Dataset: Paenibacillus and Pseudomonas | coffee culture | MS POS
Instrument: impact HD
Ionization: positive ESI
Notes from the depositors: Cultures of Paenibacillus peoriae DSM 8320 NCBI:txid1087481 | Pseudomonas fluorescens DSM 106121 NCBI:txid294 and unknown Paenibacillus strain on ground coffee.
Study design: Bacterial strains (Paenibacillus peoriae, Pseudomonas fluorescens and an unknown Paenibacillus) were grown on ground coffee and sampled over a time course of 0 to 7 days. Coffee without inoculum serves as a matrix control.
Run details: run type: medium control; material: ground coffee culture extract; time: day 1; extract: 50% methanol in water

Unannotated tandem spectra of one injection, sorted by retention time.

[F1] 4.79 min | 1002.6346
669.400=100 | 758.450=83 | 570.328=81 | 388.212=66 | 487.285=61 | 588.338=51 | 670.400=43 | 999.568=38 | 1000.585=35 | 275.118=31
759.451=31 | 687.412=31 | 571.330=26 | 488.288=23 | 178.054=22 | 589.342=20 | 998.565=19 | 576.374=18 | 389.215=14 | 459.290=13
665.422=13 | 477.304=12 | 688.413=12 | 360.215=11 | 998.623=11 | 760.461=11 | 871.530=10 | 671.407=9 | 295.184=8 | 572.330=8
201.095=8 | 371.214=7 | 282.161=7 | 272.140=7 | 590.356=7 | 150.056=6

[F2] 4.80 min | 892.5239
892.524=100 | 745.452=7 | 320.145=7 | 348.216=4 | 461.305=4 | 235.120=3 | 746.456=2 | 321.146=1 | 574.392=1 | 352.245=1
433.242=1 | 349.217=1 | 319.160=1 | 325.197=1 | 236.125=1 | 462.299=1 | 155.047=1 | 439.294=1 | 438.288=1 | 545.366=1
295.181=1 | 465.334=1 | 86.048=1 | 322.144=1

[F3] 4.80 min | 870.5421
438.288=100 | 320.144=97 | 325.197=81 | 439.291=23 | 86.048=20 | 551.379=19 | 321.146=18 | 155.047=18 | 326.200=13 | 552.380=8
433.235=7 | 297.199=7 | 410.292=5 | 319.164=4 | 223.083=3 | 70.013=3

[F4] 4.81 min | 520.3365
184.043=100 | 520.337=12 | 104.062=10 | 185.046=6 | 124.960=5

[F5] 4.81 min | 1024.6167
1024.616=100 | 542.316=7 | 1022.598=5 | 1021.561=5 | 520.337=5 | 1020.544=4 | 325.202=4 | 438.286=3 | 665.434=3 | 184.045=3
477.305=2 | 911.534=2 | 320.139=2 | 576.367=2 | 182.086=2 | 477.205=2 | 104.061=2 | 295.183=2 | 589.353=2 | 1022.666=2
521.345=2 | 1022.485=2 | 439.293=1 | 408.240=1 | 543.330=1 | 647.420=1 | 476.203=1 | 377.174=1 | 394.258=1 | 487.297=1
488.292=1 | 594.378=1 | 387.225=1 | 759.457=1 | 531.349=1 | 577.377=1

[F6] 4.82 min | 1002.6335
999.569=100 | 998.570=61 | 1000.571=48 | 388.213=30 | 669.398=29 | 758.451=27 | 570.328=24 | 520.338=21 | 542.320=21 | 487.282=20
588.338=17 | 670.405=13 | 477.297=11 | 488.293=11 | 576.372=9 | 759.453=9 | 589.344=9 | 687.407=8 | 275.117=7 | 1002.629=6
438.289=6 | 295.186=6 | 665.431=6 | 104.062=6 | 394.257=5 | 543.322=5 | 571.327=5 | 521.338=5 | 272.139=5 | 495.315=5
320.146=4 | 483.243=4 | 688.421=4 | 459.293=4 | 182.085=4 | 184.042=4

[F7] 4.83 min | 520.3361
184.043=100 | 104.063=21 | 520.336=16 | 124.960=6 | 185.046=6 | 86.048=5 | 502.326=3

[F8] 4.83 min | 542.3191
483.243=100 | 104.063=28 | 484.246=24 | 146.946=20 | 542.319=15 | 337.259=14 | 86.048=5 | 485.248=4

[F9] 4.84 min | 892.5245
892.525=100 | 320.145=8 | 745.455=6 | 235.120=5 | 461.304=4 | 348.215=4 | 746.456=3 | 321.150=2 | 462.301=2 | 542.323=2
464.304=2 | 349.201=1 | 433.233=1 | 520.339=1 | 351.215=1 | 155.046=1 | 543.325=1 | 574.387=1 | 483.241=1 | 195.058=1
575.398=1 | 438.292=1 | 184.043=1 | 890.542=1 | 325.195=1 | 747.453=1 | 352.220=1 | 104.063=1 | 477.297=1 | 321.206=1
681.396=1

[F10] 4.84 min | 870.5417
320.145=100 | 438.288=96 | 325.196=87 | 439.291=25 | 86.048=23 | 551.380=22 | 321.148=19 | 326.200=18 | 155.046=15 | 297.198=11
433.235=9 | 542.321=7 | 552.381=5 | 410.291=5 | 483.243=5 | 319.161=4 | 195.059=4 | 440.296=4 | 434.239=3 | 70.014=3
327.207=3

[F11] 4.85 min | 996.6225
996.621=100 | 520.336=9 | 542.317=8 | 438.287=3 | 320.140=3 | 394.224=3 | 388.208=3 | 465.256=3 | 570.329=3 | 669.396=3
758.454=2 | 936.495=2 | 883.525=2 | 335.180=2 | 561.366=2 | 927.567=2 | 86.047=2 | 521.335=2 | 543.320=2 | 184.045=2
993.605=2 | 483.240=2 | 104.062=2 | 578.356=2 | 731.454=2 | 994.586=2 | 377.171=2 | 395.221=2 | 993.546=2 | 484.244=2
195.059=2 | 448.261=2 | 588.337=2 | 992.572=2 | 325.194=2 | 908.490=2

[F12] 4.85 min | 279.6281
184.043=100 | 104.063=41 | 180.924=26 | 216.958=23 | 112.948=23 | 228.953=19 | 233.107=18 | 162.913=17 | 124.959=16 | 95.038=14
148.981=13 | 278.108=13 | 198.940=13 | 80.984=13 | 123.075=13 | 138.991=12 | 148.001=12 | 98.929=11 | 191.052=11 | 210.941=10
86.051=10 | 172.922=10 | 175.050=10 | 120.982=10 | 154.911=9 | 155.051=9 | 259.092=9 | 218.006=9 | 70.011=9 | 209.036=9
252.150=9 | 130.964=8 | 158.007=8 | 162.980=8

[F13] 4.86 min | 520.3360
184.043=100 | 104.062=22 | 520.337=13 | 185.046=7 | 124.960=6 | 86.048=5 | 502.325=3 | 337.261=3

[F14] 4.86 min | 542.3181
483.243=100 | 104.062=28 | 146.946=27 | 484.247=22 | 542.320=18 | 337.260=14 | 86.047=8 | 195.058=6 | 338.262=5 | 485.253=4

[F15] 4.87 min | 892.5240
892.526=100 | 320.143=11 | 745.451=7 | 348.215=5 | 461.305=5 | 477.301=5 | 235.121=5 | 182.087=4 | 321.152=4 | 351.221=3
746.457=3 | 195.059=3 | 576.370=3 | 295.182=3 | 394.259=3 | 542.316=3 | 478.313=2 | 577.383=2 | 574.394=2 | 155.045=2
462.292=2 | 349.221=2 | 475.286=2 | 325.189=1 | 483.236=1 | 433.235=1 | 104.061=1 | 395.266=1 | 889.440=1 | 267.190=1
323.213=1 | 86.048=1 | 464.310=1 | 438.283=1 | 890.393=1 | 890.444=1

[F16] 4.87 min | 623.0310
623.032=100 | 540.003=89 | 477.982=35 | 558.011=33 | 393.957=17 | 475.988=16 | 413.966=14 | 455.982=13 | 415.965=12 | 457.974=9
541.005=8 | 483.243=7 | 289.926=7 | 351.944=6 | 331.940=6 | 395.957=5 | 195.058=5 | 274.911=4

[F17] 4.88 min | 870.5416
320.144=100 | 438.288=100 | 325.196=85 | 155.046=24 | 551.378=17 | 86.048=17 | 439.287=17 | 321.147=14 | 326.198=13 | 433.236=12
195.058=10 | 319.160=10 | 868.467=10 | 297.193=10 | 434.242=8 | 867.421=7 | 166.051=6 | 867.503=6 | 868.517=5 | 520.342=5
223.078=4 | 410.294=4 | 322.150=4 | 324.215=4 | 553.390=4 | 70.011=4 | 80.984=4 | 211.114=3 | 381.167=3 | 518.315=3
463.195=3 | 87.049=3 | 178.056=3 | 282.138=3 | 204.055=3 | 273.136=3

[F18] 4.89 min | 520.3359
184.043=100 | 104.063=19 | 520.335=13 | 146.945=10 | 313.258=8 | 185.046=5 | 86.048=5 | 124.959=5 | 459.243=5 | 337.258=3

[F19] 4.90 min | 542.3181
483.242=100 | 484.248=31 | 146.945=22 | 337.255=20 | 104.063=17 | 542.318=16 | 86.048=9 | 195.061=7 | 485.249=6 | 540.289=4
359.250=4 | 439.217=3

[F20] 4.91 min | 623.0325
623.033=100 | 540.004=89 | 477.984=29 | 558.012=26 | 475.986=15 | 393.958=15 | 415.961=14 | 455.979=10 | 331.937=9 | 541.002=9
413.966=7 | 351.946=6 | 289.924=5 | 353.941=5 | 287.927=4 | 195.059=4 | 559.017=4

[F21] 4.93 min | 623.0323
623.032=100 | 540.002=90 | 477.982=34 | 558.015=31 | 393.961=17 | 455.979=17 | 475.988=16 | 415.961=12 | 413.966=11 | 541.008=10
351.948=7 | 478.981=6 | 331.936=5 | 287.926=5 | 195.057=4 | 457.978=4

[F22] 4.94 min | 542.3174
483.242=100 | 104.062=38 | 484.245=22 | 146.946=20 | 542.319=20 | 337.259=17 | 195.059=11 | 86.047=10 | 337.191=4 | 338.267=4
319.176=3 | 439.216=3

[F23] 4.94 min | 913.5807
913.583=100 | 479.355=20 | 366.264=15 | 320.146=9 | 592.440=7 | 253.169=6 | 480.356=6 | 367.263=3 | 195.059=3 | 593.449=3
800.492=2 | 338.266=2 | 197.172=2 | 321.151=2 | 801.498=1 | 295.182=1 | 225.173=1 | 911.561=1 | 155.046=1 | 337.257=1
542.324=1 | 481.357=1 | 477.320=1 | 518.316=1 | 459.242=1 | 314.156=1 | 437.265=1 | 104.061=1 | 182.084=1 | 433.237=1
754.492=1 | 480.213=1 | 205.069=1 | 315.159=1 | 477.240=1 | 465.272=1

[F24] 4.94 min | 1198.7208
1198.723=100 | 1195.693=7 | 1194.684=5 | 1196.692=5 | 520.344=3 | 542.325=3 | 195.055=2 | 394.263=2 | 666.431=2 | 665.426=2
779.522=1 | 576.372=1 | 577.375=1 | 780.519=1 | 136.037=1 | 1154.683=1 | 465.267=1

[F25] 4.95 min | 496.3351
184.043=100 | 104.063=16 | 496.335=13 | 185.047=6 | 124.959=5 | 313.258=4 | 86.048=4 | 478.323=3

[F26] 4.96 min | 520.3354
184.043=100 | 459.241=94 | 104.062=44 | 146.945=22 | 313.257=21 | 460.245=20 | 520.335=15 | 518.319=10 | 185.047=8 | 86.048=6
124.959=5 | 195.058=5 | 337.257=3 | 314.261=3 | 258.089=3 | 502.321=3 | 461.247=3

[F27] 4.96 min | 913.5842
913.581=100 | 479.353=14 | 366.262=13 | 253.169=7 | 320.143=6 | 592.443=4 | 480.354=4 | 518.326=3 | 367.264=3 | 800.487=2
195.057=2 | 433.237=1 | 296.184=1 | 593.443=1 | 519.321=1 | 499.280=1 | 184.044=1 | 496.339=1 | 197.172=1 | 104.063=1
182.086=1 | 459.241=1 | 910.576=1 | 801.492=1 | 295.182=1 | 477.323=1 | 254.177=1 | 497.338=1 | 478.308=1 | 911.527=1
338.263=1 | 597.284=1 | 225.169=1 | 155.044=1 | 513.243=1 | 479.198=1

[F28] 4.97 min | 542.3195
483.242=100 | 104.062=33 | 542.319=21 | 337.259=19 | 484.246=16 | 146.945=13 | 195.058=13 | 540.290=6 | 539.315=6 | 437.204=5
337.189=5 | 86.049=4 | 196.060=4 | 485.249=4 | 147.951=3 | 164.955=3

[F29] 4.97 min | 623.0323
623.031=100 | 540.003=94 | 558.014=31 | 477.984=30 | 475.986=21 | 393.960=17 | 413.965=12 | 415.962=12 | 455.978=11 | 331.937=9
351.943=8 | 541.005=7

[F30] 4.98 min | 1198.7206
1198.720=100 | 518.317=8 | 1195.691=5 | 1194.685=5 | 496.334=4 | 1196.693=4 | 666.426=2 | 459.244=2 | 497.333=2 | 104.061=2
184.045=2 | 195.060=2 | 520.326=2 | 595.386=1 | 542.320=1 | 182.084=1 | 519.319=1 | 576.382=1 | 784.463=1 | 665.423=1
478.317=1 | 491.289=1 | 779.524=1 | 577.387=1 | 667.419=1 | 601.342=1 | 1196.807=1 | 126.049=1

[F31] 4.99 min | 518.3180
459.242=100 | 184.042=65 | 104.063=40 | 460.245=26 | 313.258=20 | 146.946=19 | 518.317=11 | 86.047=10 | 314.260=5 | 461.245=4
124.960=4 | 415.209=4 | 185.046=3

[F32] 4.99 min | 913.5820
913.583=100 | 800.497=3 | 479.354=3 | 496.332=3 | 518.316=3 | 320.146=2 | 366.260=2 | 104.064=1 | 592.443=1 | 184.045=1
182.089=1 | 910.493=1 | 195.057=1 | 801.499=1 | 253.174=1 | 911.575=1 | 459.234=1 | 295.183=1 | 413.215=1 | 648.415=1
802.497=1 | 782.476=1 | 478.321=1 | 477.307=1 | 593.439=1 | 367.260=1 | 754.498=1 | 909.546=1 | 318.161=1 | 578.370=1
367.160=1 | 254.174=1 | 834.398=1 | 229.127=1

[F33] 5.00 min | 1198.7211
1198.722=100 | 1195.695=7 | 1194.683=5 | 518.318=4 | 1196.711=3 | 666.434=2 | 665.421=2 | 496.333=2 | 779.517=1 | 295.183=1
576.371=1 | 577.379=1 | 778.511=1 | 184.045=1 | 478.309=1 | 584.349=1 | 892.591=1 | 583.339=1 | 667.430=1 | 104.064=1
891.589=1 | 1127.660=1 | 491.275=1 | 519.320=1 | 1196.532=1 | 182.089=1 | 595.392=1 | 459.238=1 | 780.530=1 | 1195.575=1
163.006=1 | 542.332=1 | 893.596=1

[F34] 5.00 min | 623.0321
623.032=100 | 540.002=90 | 477.982=32 | 558.015=30 | 455.979=19 | 475.986=18 | 393.959=17 | 415.963=10 | 331.939=10 | 351.946=10
541.006=10 | 289.924=7 | 413.966=7 | 291.921=4 | 478.985=4

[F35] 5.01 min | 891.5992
477.303=100 | 295.183=67 | 182.087=60 | 576.372=46 | 647.415=26 | 478.304=24 | 394.258=23 | 154.087=17 | 577.377=16 | 195.057=12
296.188=10 | 183.089=10 | 648.421=10 | 518.317=8 | 395.262=6 | 479.311=6 | 245.168=5 | 889.476=5 | 70.011=4 | 578.382=4
366.263=4 | 267.185=4 | 367.221=3 | 155.042=3 | 760.500=3 | 466.291=3 | 367.266=3

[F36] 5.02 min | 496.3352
184.043=100 | 104.063=18 | 496.335=12 | 124.959=8 | 185.046=8 | 86.047=5

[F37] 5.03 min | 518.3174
184.043=100 | 459.242=52 | 104.063=19 | 313.257=17 | 146.946=13 | 460.244=13 | 86.048=10 | 124.960=6 | 195.057=5 | 185.047=3
314.261=3

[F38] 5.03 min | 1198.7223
1198.722=100 | 1194.695=8 | 1195.698=8 | 1196.699=6 | 666.437=2 | 518.334=2 | 295.184=2 | 577.379=2 | 595.397=1 | 395.268=1
394.252=1 | 576.373=1 | 1127.644=1 | 665.423=1 | 1127.708=1 | 165.067=1 | 519.324=1 | 542.303=1 | 104.062=1 | 584.338=1
495.309=1 | 627.318=1 | 477.288=1

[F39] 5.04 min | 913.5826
913.584=100 | 479.348=6 | 366.267=6 | 320.146=5 | 184.043=4 | 800.498=4 | 496.336=3 | 909.551=3 | 195.062=3 | 910.487=3
518.324=3 | 911.565=3 | 459.244=2 | 592.442=2 | 433.237=2 | 337.258=2 | 480.362=2 | 182.089=2 | 497.336=2 | 910.971=2
801.488=2 | 254.123=2 | 614.328=2 | 183.087=2 | 253.167=1 | 421.185=1 | 295.189=1 | 248.096=1 | 321.145=1

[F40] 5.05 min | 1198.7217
1198.722=100 | 1195.688=21 | 1194.695=13 | 1196.681=8 | 461.198=3 | 518.313=2 | 159.059=2 | 195.061=2 | 496.337=2 | 665.422=2
360.213=2 | 544.334=2 | 583.346=2 | 779.531=2 | 86.049=2 | 394.247=2 | 372.211=2 | 315.178=2 | 595.383=2
